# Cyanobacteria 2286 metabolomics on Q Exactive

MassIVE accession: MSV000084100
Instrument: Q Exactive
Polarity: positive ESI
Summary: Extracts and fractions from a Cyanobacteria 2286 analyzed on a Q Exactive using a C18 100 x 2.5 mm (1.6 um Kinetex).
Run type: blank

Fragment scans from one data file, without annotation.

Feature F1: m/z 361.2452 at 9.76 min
57.0683 39
57.0705 217
104.9687 125
122.9792 144
151.8699 50
206.2344 45
361.2453 999

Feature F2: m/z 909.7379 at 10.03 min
73.0476 192
91.0575 999
114.0738 148
149.0455 104
167.0557 378
225.0443 234
239.0963 186
299.0633 157
300.0629 110
301.0631 108
357.0701 130
360.0299 107
361.0308 110
431.0893 128

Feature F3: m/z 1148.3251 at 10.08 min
73.0476 176
91.0576 999
91.8641 98
114.0740 125
167.0562 296
225.0447 151
285.0119 150
299.0625 239
300.0660 120
355.0720 200
356.0732 100
357.0726 80
359.0309 139
371.1033 91

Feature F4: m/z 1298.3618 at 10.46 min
73.0476 163
91.0576 999
93.0547 69
114.0740 168
149.0460 69
167.0568 237
225.0446 83
268.9812 83
285.0113 115
299.0643 183
300.0647 78
301.0616 112
355.0729 176
359.0307 106
